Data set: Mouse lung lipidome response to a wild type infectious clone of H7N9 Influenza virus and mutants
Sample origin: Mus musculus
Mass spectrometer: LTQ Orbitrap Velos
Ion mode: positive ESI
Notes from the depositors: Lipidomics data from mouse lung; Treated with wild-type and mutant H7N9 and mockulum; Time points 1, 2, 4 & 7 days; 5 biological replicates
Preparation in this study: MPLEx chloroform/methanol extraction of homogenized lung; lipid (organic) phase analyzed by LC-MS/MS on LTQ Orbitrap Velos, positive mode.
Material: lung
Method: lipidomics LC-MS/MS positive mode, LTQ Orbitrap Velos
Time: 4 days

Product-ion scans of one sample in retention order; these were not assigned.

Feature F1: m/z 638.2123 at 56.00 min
TOP, 50-100% at m/z 429.0892 / 519.0948 / 581.2822 / 582.2463 / 620.5891.
HIGH, 15-50% at m/z 283.2169 / 284.2166 / 309.3293 / 310.2786 / 311.3633 / 355.0139 / 592.8151 / 619.5995 / 621.3538.
MID, 4-15% at m/z 184.1611 / 209.2528 / 281.2981 / 297.0222 / 308.2124 / 371.0665 / 381.3181 / 453.3837 / 497.5172 / 503.1339 / 525.2574 / 557.7033 / 560.8503 / 561.6691 / 575.5662 / 578.3445 / 580.4945 / 582.8776 / 593.6309 / 601.9207 / 602.5638 / 629.0901.

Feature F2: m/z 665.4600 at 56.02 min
TOP, 50-100% at m/z 496.2674 / 497.2703 / 553.3329.
HIGH, 15-50% at m/z 495.2650 / 552.3297.
MID, 4-15% at m/z 440.2063 / 441.2075 / 609.3947.
LOW, 0-4% at m/z 184.0693 / 345.7890 / 439.2029 / 510.9972 / 551.3248 / 608.3942 / 665.4645.

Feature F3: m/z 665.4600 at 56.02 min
TOP, 50-100% at m/z 609.4525.
HIGH, 15-50% at m/z 608.5712.
MID, 4-15% at m/z 552.4343 / 553.4147.
LOW, 0-4% at m/z 607.6835 / 610.4569.

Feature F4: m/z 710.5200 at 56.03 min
TOP, 50-100% at m/z 496.2672 / 497.2701 / 552.3299 / 553.3329 / 609.3947.
HIGH, 15-50% at m/z 608.3917.
MID, 4-15% at m/z 292.2988 / 440.2051 / 441.2064 / 495.2642 / 551.3251 / 665.4572.
LOW, 0-4% at m/z 439.2008 / 607.3926.

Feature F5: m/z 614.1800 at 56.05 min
TOP, 50-100% at m/z 357.0663 / 359.0641.
HIGH, 15-50% at m/z 149.0442 / 221.0834 / 223.0797 / 287.0056 / 301.0577 / 355.0683 / 356.0691 / 358.0665.
MID, 4-15% at m/z 150.0431 / 151.0411 / 222.0829 / 224.0804 / 239.0941 / 240.0941 / 241.0905 / 281.0503 / 283.0472 / 285.0081 / 286.0086 / 288.0058 / 289.0028 / 299.0606 / 300.0606 / 302.0572 / 303.0552 / 346.9736 / 402.9816 / 403.9805 / 404.9796 / 417.0333 / 418.0341 / 419.0315 / 420.9899 / 422.9891.

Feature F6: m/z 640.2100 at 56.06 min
TOP, 50-100% at m/z 311.1879 / 521.3378 / 622.6854.
HIGH, 15-50% at m/z 163.0929 / 165.1625 / 207.1856 / 219.2204 / 282.1108 / 283.3100 / 289.3285 / 307.2396 / 308.3077 / 355.1007 / 357.2679 / 371.3962 / 372.3132 / 373.3064 / 417.2093 / 437.5004 / 505.2294 / 520.2833 / 541.5035 / 557.7252 / 566.4703 / 576.9459 / 578.6613 / 582.9402 / 584.0411 / 595.5536 / 606.3868 / 612.6514 / 621.8406 / 623.4108.
MID, 4-15% at m/z 187.2409 / 335.9422 / 461.4730.

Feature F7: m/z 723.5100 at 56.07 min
TOP, 50-100% at m/z 599.5642.
HIGH, 15-50% at m/z 664.5544.
MID, 4-15% at m/z 577.5994 / 600.4526 / 625.6713 / 663.4476 / 678.7052.
LOW, 0-4% at m/z 184.1142 / 185.1077 / 186.2314 / 364.4395 / 477.3286 / 598.6689 / 604.7073 / 608.5883 / 635.6553 / 641.7379 / 647.1947 / 659.6896 / 660.6648 / 665.5886 / 677.7556 / 679.6899 / 680.6545 / 705.0428 / 705.7135 / 706.7106.

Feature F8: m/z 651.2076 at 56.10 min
TOP, 50-100% at m/z 184.1068 / 341.3213 / 633.6255.
HIGH, 15-50% at m/z 159.0904 / 169.1143 / 195.1163 / 377.4112 / 395.3444 / 577.3512 / 590.6161 / 594.4736 / 595.4678 / 605.7516 / 606.6470 / 632.5946 / 634.5885.
MID, 4-15% at m/z 163.0912 / 171.0700 / 183.1741 / 209.1315 / 211.2534 / 225.1207 / 227.1083 / 239.1870 / 293.2209 / 339.2801 / 351.3128 / 463.4405 / 524.3998 / 539.2707 / 563.1398 / 587.7944 / 591.5381 / 605.0491 / 607.4515 / 615.5769.

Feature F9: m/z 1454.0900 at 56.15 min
TOP, 50-100% at m/z 718.5725 / 719.7026 / 720.6971 / 735.6216.
HIGH, 15-50% at m/z 733.7787 / 734.6512 / 736.6490 / 748.6777 / 919.7675.
MID, 4-15% at m/z 706.5275 / 732.7781 / 749.6709 / 750.6270 / 901.7308 / 903.7832 / 918.6268 / 1395.1644.
LOW, 0-4% at m/z 573.3571 / 643.6588 / 721.7037 / 789.8416 / 803.8757 / 804.9886 / 809.6267 / 842.7758 / 853.8710 / 859.6117 / 860.5070 / 902.3658 / 962.5299 / 1206.1426 / 1392.4779 / 1394.5045 / 1396.0542.

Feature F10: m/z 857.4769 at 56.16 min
TOP, 50-100% at m/z 194.9182.
HIGH, 15-50% at m/z 798.6527.
MID, 4-15% at m/z 672.6377 / 797.6379 / 838.9370 / 839.8284.
LOW, 0-4% at m/z 306.0339 / 307.1248 / 478.3705 / 602.3930 / 673.5190 / 674.5280 / 769.4276 / 770.4391 / 794.7168 / 799.6659 / 813.7986 / 821.9712.

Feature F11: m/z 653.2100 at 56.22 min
TOP, 50-100% at m/z 341.3020.
HIGH, 15-50% at m/z 185.0938 / 313.2448 / 342.3167 / 369.3428 / 608.5853 / 636.0155.
MID, 4-15% at m/z 133.1559 / 161.0021 / 163.0642 / 183.1288 / 186.1502 / 189.1147 / 195.1115 / 197.1344 / 203.1709 / 207.1895 / 213.2127 / 225.1008 / 251.1497 / 253.2794 / 269.2782 / 295.1645 / 297.3673 / 351.2198 / 367.3881 / 397.0480 / 409.3647 / 509.7928 / 564.4449 / 579.5912 / 590.6957 / 592.6240 / 607.4285 / 634.5742 / 644.9229.

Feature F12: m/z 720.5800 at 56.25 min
TOP, 50-100% at m/z 184.0864.
HIGH, 15-50% at m/z 185.0409.
MID, 4-15% at m/z 186.0502 / 479.5114 / 480.3954 / 579.6974.
LOW, 0-4% at m/z 478.5081 / 551.5989 / 577.5585 / 578.7903 / 702.7509.

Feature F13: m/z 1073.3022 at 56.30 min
TOP, 50-100% at m/z 1039.2925.
HIGH, 15-50% at m/z 355.0295 / 356.0390 / 1038.4592.
MID, 4-15% at m/z 281.0286 / 341.0537 / 341.9755 / 343.0859 / 357.1939 / 371.1395 / 372.2194 / 373.1668 / 429.1227 / 430.2562 / 431.1295 / 446.1569 / 447.1377 / 503.2009 / 504.2178 / 505.1576 / 520.9467 / 577.2595 / 1023.0750.
LOW, 0-4% at m/z 267.1010 / 282.0359 / 283.1104 / 295.1101 / 415.0301 / 417.0894 / 445.1780 / 498.3673 / 519.2645 / 578.1506 / 579.2379 / 799.3135 / 1020.2064.

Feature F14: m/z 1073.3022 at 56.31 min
TOP, 50-100% at m/z 1038.3024.
HIGH, 15-50% at m/z 355.1960 / 356.1532 / 429.1485 / 503.0862 / 1037.5789.
MID, 4-15% at m/z 251.0559 / 267.0674 / 281.1213 / 341.0045 / 370.9828 / 430.0950 / 445.0856 / 504.1976 / 577.2073 / 578.1046 / 816.4301 / 1022.2125 / 1036.4302.
LOW, 0-4% at m/z 282.1588 / 324.9729 / 325.9666 / 342.0080 / 346.1415 / 372.1290 / 416.0374 / 446.2174 / 462.4314 / 519.2253 / 520.1477 / 593.8010 / 740.5916 / 813.4778 / 815.4000 / 885.0145 / 937.0438.

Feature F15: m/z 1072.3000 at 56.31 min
TOP, 50-100% at m/z 355.0465 / 1037.2073.
HIGH, 15-50% at m/z 429.0798 / 503.1267.
MID, 4-15% at m/z 267.0244 / 281.0117 / 341.1004 / 371.0411 / 445.2330 / 519.2284 / 577.1345 / 1036.0775.
LOW, 0-4% at m/z 251.0053 / 265.0759 / 269.0968 / 295.1096 / 325.0469 / 355.9534 / 415.1225 / 798.5145 / 799.2025 / 815.2948 / 1021.0095 / 1035.3228.

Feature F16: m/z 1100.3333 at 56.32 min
TOP, 50-100% at m/z 355.0595 / 356.0833.
HIGH, 15-50% at m/z 267.0290 / 281.0511 / 341.0158 / 342.0504 / 371.1702 / 429.1529 / 430.1664 / 445.1801 / 446.1828 / 503.1072 / 504.0461 / 1038.2354.
MID, 4-15% at m/z 250.9813 / 267.9983 / 282.1539 / 324.9802 / 326.0182 / 372.1344 / 416.0096 / 519.2190 / 520.2548 / 577.1257 / 592.7591 / 1021.1764 / 1022.3850 / 1036.9736 / 1058.0258.
LOW, 0-4% at m/z 264.9400 / 415.0594 / 623.0101 / 885.9390 / 969.8716 / 1042.0496 / 1065.8898.

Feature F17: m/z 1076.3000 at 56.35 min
TOP, 50-100% at m/z 1041.2039.
HIGH, 15-50% at m/z 355.0110.
MID, 4-15% at m/z 267.0244 / 281.0540 / 283.0439 / 342.9886 / 356.0454 / 357.1196 / 358.0633 / 429.1706 / 430.1355 / 431.0801 / 432.1221 / 433.1115 / 447.2292 / 503.1571 / 505.1508 / 506.1592 / 507.1404 / 579.2054.
LOW, 0-4% at m/z 252.9114 / 282.1253 / 284.0049 / 341.1588 / 342.0800 / 359.0640 / 371.1031 / 372.0402 / 416.8441 / 419.0047 / 446.4492 / 504.2102 / 519.5352 / 595.4441 / 803.2155 / 1038.8608.

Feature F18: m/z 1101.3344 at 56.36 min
TOP, 50-100% at m/z 355.1432 / 356.0903 / 357.0571 / 429.1943.
HIGH, 15-50% at m/z 281.2239 / 282.1640 / 325.1990 / 341.1184 / 371.2820 / 372.1210 / 389.1788 / 430.1418 / 431.3215 / 432.1921 / 445.3757 / 503.2930 / 504.1649 / 505.1234 / 506.2035 / 578.2732 / 580.1866 / 586.5907 / 1015.0946 / 1040.2552.
MID, 4-15% at m/z 248.9751 / 269.0180 / 283.7769 / 327.0314 / 343.1431 / 374.3475 / 447.2147 / 468.4498 / 474.0304 / 575.7854 / 594.3135 / 1022.3489.

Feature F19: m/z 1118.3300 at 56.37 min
TOP, 50-100% at m/z 955.8367.
HIGH, 15-50% at m/z 403.3768 / 455.1246 / 535.3638 / 612.7404 / 613.6890 / 630.8174 / 631.6736 / 688.8220 / 728.8907 / 832.9922 / 944.2297 / 956.8376 / 991.2363 / 994.9401 / 1000.1439 / 1022.9890 / 1030.8502 / 1033.0620 / 1046.2030 / 1059.0999 / 1059.9061.
MID, 4-15% at m/z 506.4393 / 614.7637 / 717.8491 / 768.8561 / 807.8043 / 1086.9448 / 1101.0222 / 1101.6874.

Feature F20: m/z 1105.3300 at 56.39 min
TOP, 50-100% at m/z 355.1850 / 371.9918 / 432.1752 / 1041.6599 / 1042.4142.
HIGH, 15-50% at m/z 250.8572 / 281.2546 / 282.1742 / 325.9879 / 328.0023 / 343.9410 / 345.0089 / 356.0994 / 357.1713 / 359.0658 / 374.1479 / 429.2549 / 430.4012 / 431.1664 / 446.5042 / 447.2246 / 502.7566 / 504.2638 / 505.1714 / 506.2827 / 508.2378 / 581.1497 / 699.5453 / 1087.1309 / 1088.1254.
MID, 4-15% at m/z 270.0918 / 373.1602 / 404.2162 / 417.1559 / 420.1808 / 1069.6599.

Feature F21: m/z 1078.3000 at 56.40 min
TOP, 50-100% at m/z 1043.2987.
HIGH, 15-50% at m/z 431.1566 / 1042.6329.

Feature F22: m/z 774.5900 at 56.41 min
TOP, 50-100% at m/z 731.5314.
HIGH, 15-50% at m/z 184.0298 / 633.5949.
MID, 4-15% at m/z 414.2943 / 651.6039.
LOW, 0-4% at m/z 385.2600 / 386.2686 / 390.2895 / 463.2596 / 481.2673 / 611.6182 / 732.3341 / 756.6168.

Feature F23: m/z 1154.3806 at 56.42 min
TOP, 50-100% at m/z 783.4019 / 832.6694 / 1026.5710 / 1081.9368 / 1119.0750 / 1138.0864.
HIGH, 15-50% at m/z 372.3541 / 408.2947 / 479.3997 / 531.4626 / 557.3765 / 578.0830 / 681.3108 / 715.5511 / 723.8265 / 740.8949 / 741.8180 / 753.8495 / 760.5774 / 786.4680 / 861.1437 / 905.8088 / 970.2334 / 978.9049 / 992.8844 / 1019.7947 / 1038.3264 / 1076.8539 / 1096.8212 / 1111.1678 / 1118.0654 / 1121.1201 / 1137.2571.
MID, 4-15% at m/z 867.6173 / 980.7539 / 1093.4379.

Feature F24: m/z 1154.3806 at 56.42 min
TOP, 50-100% at m/z 588.6929 / 740.5623 / 756.7601 / 986.7776 / 1137.1575.
HIGH, 15-50% at m/z 289.2805 / 429.2720 / 503.5635 / 521.1067 / 577.1335 / 589.7693 / 604.3575 / 633.4537 / 652.2881 / 782.7664 / 794.8035 / 833.5226 / 839.4352 / 852.8458 / 875.7753 / 880.0475 / 925.6964 / 926.9341 / 946.7681 / 962.3075 / 969.6163 / 981.0280 / 993.0280 / 1011.0422 / 1013.0695 / 1026.8895 / 1080.3998 / 1108.9989 / 1122.6730 / 1123.3219 / 1136.1245.

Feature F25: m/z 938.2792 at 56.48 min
TOP, 50-100% at m/z 429.0552.
HIGH, 15-50% at m/z 355.0379 / 889.3046 / 903.2428.
MID, 4-15% at m/z 266.8965 / 281.1528 / 340.9509 / 370.9633 / 445.1879 / 503.1549 / 519.2334 / 677.6848 / 873.3195 / 877.8705 / 878.6196 / 879.6205 / 881.7260 / 888.3719 / 920.0142 / 920.8494.
LOW, 0-4% at m/z 221.2248 / 250.9406 / 311.2158 / 312.3671 / 490.3711 / 565.6820 / 584.4231 / 626.7351 / 651.1255 / 654.0829 / 745.4935 / 771.7657 / 802.4670 / 859.8632 / 895.2948 / 901.9094.

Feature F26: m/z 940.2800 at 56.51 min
TOP, 50-100% at m/z 355.0661 / 429.2575 / 430.1631 / 431.2414 / 891.3722 / 905.3827 / 922.1221.
HIGH, 15-50% at m/z 296.2004 / 356.1267 / 357.4178 / 371.2827 / 445.4052 / 446.3190 / 503.0696 / 616.7939 / 673.5094 / 719.7246 / 881.5656 / 904.4775 / 922.8584.
MID, 4-15% at m/z 282.0649 / 297.1468 / 327.2773 / 341.0630 / 342.0394 / 343.2754 / 415.0928 / 432.2018 / 504.1842 / 592.9252 / 595.1684 / 782.4197 / 796.7566 / 859.1564 / 891.9747 / 896.0630.

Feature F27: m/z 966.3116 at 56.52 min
TOP, 50-100% at m/z 429.1151.
HIGH, 15-50% at m/z 340.9974 / 355.0328 / 445.0868 / 889.1946 / 903.3130.
MID, 4-15% at m/z 251.0026 / 266.9658 / 281.0833 / 371.0896 / 503.2392 / 519.2803 / 577.2543 / 651.2571 / 947.9293 / 948.9893.
LOW, 0-4% at m/z 282.2432 / 299.3601 / 325.2304 / 427.8260 / 445.8311 / 578.2675 / 606.5330 / 634.3967 / 650.6438 / 667.2889 / 756.4908 / 757.4386 / 794.9280 / 808.3260 / 862.8837 / 873.1848 / 890.2726 / 907.5353 / 922.7666 / 938.8877.

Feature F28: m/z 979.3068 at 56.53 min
TOP, 50-100% at m/z 643.9000 / 833.5958 / 926.0938 / 930.9001 / 961.1882 / 961.9030.
HIGH, 15-50% at m/z 319.3853 / 354.0673 / 356.1987 / 367.0430 / 401.9893 / 403.1339 / 463.3569 / 514.4579 / 591.3665 / 595.7042 / 623.1299 / 655.0627 / 663.2737 / 681.3899 / 683.1611 / 697.5747 / 712.1815 / 719.7593 / 723.3325 / 738.4679 / 740.8806 / 756.0560 / 772.2321 / 824.6525 / 825.7219 / 856.8145 / 918.7065 / 920.9933 / 935.8292 / 964.5314.

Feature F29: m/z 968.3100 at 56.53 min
TOP, 50-100% at m/z 355.0575 / 429.1909 / 430.2189 / 431.0521 / 891.3452.
HIGH, 15-50% at m/z 341.0828 / 356.2542 / 870.8253 / 890.7279 / 905.2363 / 950.0210.
MID, 4-15% at m/z 267.0499 / 281.2953 / 283.1260 / 325.1833 / 357.2567 / 371.1519 / 373.1167 / 445.3410 / 447.1769 / 504.1818 / 505.2168 / 519.2418 / 520.6754 / 578.0085 / 639.1075 / 653.2113 / 671.3923 / 755.0011 / 806.8341 / 892.3118 / 893.5276 / 909.4888 / 924.9766 / 940.8992 / 950.8945.

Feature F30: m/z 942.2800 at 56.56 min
TOP, 50-100% at m/z 355.2471 / 431.2476 / 433.1143 / 893.1595 / 907.3800.
HIGH, 15-50% at m/z 205.0823 / 281.7210 / 333.3713 / 342.1600 / 356.2276 / 357.2217 / 359.1393 / 374.2143 / 375.1274 / 432.1766 / 505.2103 / 507.2583 / 669.7238 / 685.9768 / 825.3116 / 878.7788.
MID, 4-15% at m/z 265.2950 / 289.9248 / 429.1257 / 448.1604 / 523.2203 / 617.8138 / 618.5515 / 723.7528 / 780.7028 / 854.0084 / 866.6359 / 877.2916 / 883.4579 / 923.8809 / 925.3118.

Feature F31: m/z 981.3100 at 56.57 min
TOP, 50-100% at m/z 281.1998 / 375.3944 / 429.3248 / 503.9544 / 577.4999 / 681.7687 / 721.7914 / 835.8053 / 963.8522.
HIGH, 15-50% at m/z 283.1162 / 311.3722 / 355.3577 / 438.3553 / 618.6700 / 749.7069 / 756.5875 / 842.4519 / 905.8934.
MID, 4-15% at m/z 792.6394.

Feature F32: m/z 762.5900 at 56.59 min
TOP, 50-100% at m/z 183.9988.
HIGH, 15-50% at m/z 185.0092.
MID, 4-15% at m/z 186.0256 / 663.5251.
LOW, 0-4% at m/z 621.6217 / 719.5554.

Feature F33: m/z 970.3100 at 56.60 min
TOP, 50-100% at m/z 357.1436 / 429.2172 / 430.2100 / 431.1671 / 893.3428 / 907.2911.
HIGH, 15-50% at m/z 281.0704 / 341.8026 / 354.9938 / 356.1827 / 358.1784 / 447.4184 / 505.2691 / 611.2668 / 786.6903 / 789.6874 / 808.8302 / 834.8694 / 879.8235 / 951.9982 / 952.8823.
MID, 4-15% at m/z 266.9979 / 432.1517 / 446.3099 / 479.5154 / 520.1831 / 521.3775 / 653.3242 / 679.8157 / 707.6642 / 761.9591 / 787.5902 / 855.9102 / 910.9532 / 913.6912 / 934.0435.

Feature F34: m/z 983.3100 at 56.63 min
TOP, 50-100% at m/z 965.9525.
HIGH, 15-50% at m/z 343.2639 / 372.2082 / 445.0972 / 504.1909 / 664.5654 / 842.6953 / 924.0482 / 924.9633 / 926.5040 / 938.0035.
MID, 4-15% at m/z 239.8290 / 282.0912 / 283.2126 / 341.1914 / 373.2015 / 417.1878 / 431.1365 / 656.9275 / 697.6465 / 743.1549 / 796.5016 / 824.7645 / 843.7247 / 857.6876 / 891.3237 / 893.7620 / 896.0544.
LOW, 0-4% at m/z 506.5109.

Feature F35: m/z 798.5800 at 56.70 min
TOP, 50-100% at m/z 657.6562.
HIGH, 15-50% at m/z 184.0314 / 656.6672 / 755.5865.
MID, 4-15% at m/z 185.0022 / 655.6846 / 738.6190 / 739.5881.
LOW, 0-4% at m/z 614.7335 / 658.6113 / 675.7133 / 780.7903.

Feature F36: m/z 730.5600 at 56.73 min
TOP, 50-100% at m/z 589.5941.
HIGH, 15-50% at m/z 391.3061 / 392.2991 / 393.2943 / 712.5924.
MID, 4-15% at m/z 338.2746 / 339.3004 / 340.2951 / 364.2791 / 365.2581 / 366.2800 / 390.2785 / 394.2958.
LOW, 0-4% at m/z 184.0113 / 337.2759 / 341.2860 / 367.2722 / 561.6682 / 590.2902.

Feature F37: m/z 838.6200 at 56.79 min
TOP, 50-100% at m/z 184.0339.
HIGH, 15-50% at m/z 653.6106.
MID, 4-15% at m/z 185.0464 / 756.6317 / 778.6156 / 779.7112.
LOW, 0-4% at m/z 186.1120 / 652.7415 / 654.7183 / 740.6661 / 761.7224 / 777.5377 / 780.6068 / 791.5972 / 820.7457.

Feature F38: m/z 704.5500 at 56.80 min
TOP, 50-100% at m/z 184.0724.
HIGH, 15-50% at m/z 339.2881 / 340.2915 / 341.2941.
MID, 4-15% at m/z 97.1009 / 185.0761 / 266.2826 / 267.2863 / 314.2760 / 365.2636 / 563.5386.
LOW, 0-4% at m/z 95.0853 / 109.1007 / 111.1166 / 121.1005 / 124.9993 / 135.1161 / 136.1192 / 149.1308 / 265.2544 / 268.2887 / 308.2930 / 313.2734 / 315.2783 / 364.2600 / 366.2652.

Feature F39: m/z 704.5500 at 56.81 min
TOP, 50-100% at m/z 563.5873.
HIGH, 15-50% at m/z 364.3170 / 365.3046 / 366.3102.
MID, 4-15% at m/z 184.0692 / 339.3220 / 340.3032 / 341.3081 / 391.3077 / 686.6271.
LOW, 0-4% at m/z 185.1709 / 390.2846 / 392.3307 / 535.6660 / 564.3118.

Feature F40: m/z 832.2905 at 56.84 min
TOP, 50-100% at m/z 184.0723 / 649.5117.
HIGH, 15-50% at m/z 146.9811 / 627.5310.
MID, 4-15% at m/z 185.0752 / 237.0775 / 341.3039 / 355.0683 / 648.5656 / 773.5033.
LOW, 0-4% at m/z 109.1281 / 121.9755 / 124.9990 / 149.0444 / 182.1171 / 320.1212 / 341.0127 / 374.7097 / 432.8464 / 477.3369 / 478.3254 / 489.2327 / 535.1006 / 546.3375 / 584.7707 / 595.4965 / 625.4847 / 798.8286.
